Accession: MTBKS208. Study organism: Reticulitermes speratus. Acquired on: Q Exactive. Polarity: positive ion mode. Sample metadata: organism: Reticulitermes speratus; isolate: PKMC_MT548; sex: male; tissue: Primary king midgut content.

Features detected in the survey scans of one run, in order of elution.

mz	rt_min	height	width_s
565.363	11.50	3.0e4	17
790.589	11.50	2.9e4	189
681.254	11.50	2.7e4	157
444.332	11.53	3.6e4	64
285.221	11.53	3.1e4	83
465.330	11.53	2.6e4	23
442.353	11.53	2.6e4	13
313.274	11.56	2.4e4	26
245.945	11.56	2.1e4	38
353.268	11.59	2.7e4	32
341.305	11.59	2.5e4	36
227.128	11.59	2.3e4	25
520.334	11.63	5.6e4	166
324.290	11.63	2.9e4	11
706.474	11.66	8.8e4	17
304.266	11.66	4.6e4	23
551.396	11.66	2.3e4	10
529.382	11.72	3.6e4	6
868.600	11.75	3.7e4	19
377.019	11.75	2.2e4	13
507.369	11.81	3.3e4	10
764.516	11.81	2.4e4	18
320.207	11.84	2.4e4	167
761.220	11.84	2.1e4	21
825.577	11.87	4.9e4	22
400.342	11.91	8.0e4	14
333.974	11.95	2.4e4	41
426.324	11.95	2.2e4	14
299.258	11.98	8.0e4	11
304.234	11.98	3.1e4	41
960.595	12.02	2.2e4	46
331.915	12.02	2.1e4	50
328.915	12.06	5.1e4	22
261.221	12.06	4.4e4	10
463.343	12.06	4.1e4	10
368.316	12.06	3.4e4	12
322.274	12.06	2.7e4	18
226.012	12.06	2.2e4	213
513.843	12.08	3.0e4	26
303.884	12.08	2.6e4	22
261.917	12.08	2.5e4	40
720.490	12.08	2.4e4	29
555.855	12.08	2.3e4	16
334.310	12.11	3.9e4	10
441.330	12.11	3.8e4	12
676.463	12.15	4.1e4	27
360.311	12.15	2.8e4	12
419.316	12.19	7.0e4	17
422.290	12.21	6.1e4	12
820.600	12.21	5.0e4	10
556.442	12.24	2.8e4	22
868.600	12.24	2.5e4	13
315.943	12.24	2.1e4	48
632.437	12.27	4.4e4	21
245.154	12.31	8.9e4	9
776.574	12.31	8.8e4	9
468.390	12.31	2.9e4	32
512.416	12.35	4.0e4	13
388.342	12.35	2.7e4	26
304.266	12.37	4.9e4	66
650.475	12.37	3.9e4	28
288.993	12.37	2.6e4	132
825.577	12.37	2.2e4	19
468.806	12.40	2.5e4	36
424.363	12.42	3.5e4	24
298.877	12.42	2.4e4	104
364.986	12.47	2.8e4	67
403.233	12.47	2.2e4	91
328.915	12.49	5.4e4	9
311.946	12.49	3.0e4	40
224.012	12.49	2.6e4	37
261.221	12.49	2.3e4	22
355.877	12.49	2.3e4	11
588.411	12.55	5.1e4	24
251.047	12.55	2.5e4	111
432.280	12.55	2.2e4	31
326.920	12.55	2.1e4	106
299.258	12.59	5.6e4	12
360.253	12.59	2.6e4	10
335.222	12.59	2.3e4	65
309.948	12.62	3.8e4	121
544.385	12.69	5.4e4	23
327.953	12.69	3.2e4	35
323.932	12.69	2.9e4	139
266.123	12.69	2.1e4	39
386.254	12.72	2.1e4	18
399.358	12.75	8.1e4	11
273.221	12.75	2.9e4	11
380.337	12.75	2.5e4	24
346.975	12.75	2.3e4	120
304.176	12.75	2.2e4	61
331.916	12.75	2.2e4	17
438.343	12.77	3.8e4	7
512.331	12.77	3.0e4	114
426.358	12.81	8.0e4	13
395.400	12.81	4.9e4	9
513.843	12.81	2.1e4	28
328.285	12.87	3.1e4	59
360.363	12.90	4.7e4	11
304.266	12.90	3.9e4	12
646.552	12.94	6.0e4	15
394.316	12.94	5.4e4	9
272.938	12.94	2.6e4	89
306.894	12.94	2.1e4	81
384.311	12.96	6.0e4	19
315.141	12.98	2.6e4	153
298.073	12.98	2.1e4	20
299.258	13.02	6.1e4	12
376.319	13.02	3.4e4	14
341.305	13.02	2.6e4	10
316.285	13.05	5.4e4	12
350.290	13.05	3.1e4	7
384.347	13.05	2.3e4	10
615.487	13.05	2.3e4	120
702.536	13.10	4.8e4	71
500.358	13.13	4.2e4	27
430.244	13.13	2.6e4	36
278.248	13.16	7.8e4	11
517.393	13.16	7.7e4	19
357.927	13.16	4.1e4	171
395.364	13.20	2.4e4	7
432.281	13.20	2.2e4	10
491.295	13.23	2.5e4	10
254.248	13.23	2.5e4	10
392.994	13.23	2.2e4	69
386.221	13.25	4.2e4	10
444.299	13.28	3.4e4	10
288.956	13.28	2.2e4	91
456.332	13.31	3.1e4	17
246.946	13.31	2.1e4	83
352.321	13.33	6.1e4	25
407.336	13.33	3.2e4	8
304.263	13.33	2.6e4	13
297.082	13.33	2.4e4	65
251.001	13.33	2.3e4	163
238.095	13.33	2.1e4	57
463.131	13.36	2.6e4	12
480.157	13.38	5.0e4	11
354.337	13.38	2.9e4	11
222.170	13.38	2.8e4	43
659.514	13.38	2.5e4	56
345.940	13.38	2.1e4	103
385.220	13.38	2.1e4	100
873.546	13.41	2.6e4	56
401.764	13.41	2.4e4	81
281.081	13.41	2.3e4	71
832.241	13.45	2.7e4	51
343.284	13.45	2.6e4	40
571.461	13.45	2.4e4	65
326.920	13.45	2.2e4	85
279.024	13.45	2.1e4	164
376.319	13.48	3.1e4	7
363.310	13.52	7.2e4	9
299.258	13.54	4.1e4	25
572.452	13.54	4.0e4	11
311.946	13.54	2.6e4	80
384.311	13.59	4.0e4	17
281.247	13.59	3.4e4	54
354.264	13.59	2.9e4	21
395.364	13.59	2.3e4	6
580.292	13.59	2.3e4	13
532.352	13.63	4.5e4	7
534.296	13.63	4.1e4	18
596.356	13.65	4.8e4	27
304.266	13.65	4.7e4	56
555.354	13.65	3.0e4	18
828.516	13.65	2.6e4	27
319.284	13.68	7.7e4	12
408.293	13.68	3.5e4	12
436.342	13.68	3.4e4	17
610.372	13.68	3.3e4	26
241.204	13.68	2.5e4	33
576.378	13.71	2.9e4	7
620.404	13.71	2.9e4	9
580.361	13.71	2.4e4	16
434.853	13.74	2.4e4	33
295.149	13.74	2.2e4	15
379.750	13.77	2.1e4	24
380.948	13.80	2.7e4	54
286.274	13.83	2.7e4	14
350.892	13.83	2.2e4	40
352.321	13.85	2.9e4	14
746.563	13.88	3.5e4	179
326.305	13.92	3.9e4	12
308.295	13.92	2.7e4	7
392.994	13.96	2.9e4	88
329.918	13.96	2.3e4	44
251.047	13.96	2.2e4	53
333.300	14.05	2.7e4	42
350.327	14.08	8.3e4	63
436.342	14.08	2.6e4	11
434.312	14.08	2.3e4	7
658.510	14.11	6.6e4	46
319.299	14.11	5.0e4	13
353.353	14.11	3.6e4	9
399.394	14.14	7.9e4	11
480.309	14.14	5.2e4	15
328.011	14.16	2.3e4	62
474.136	14.20	2.5e4	159
289.274	14.22	6.7e4	24
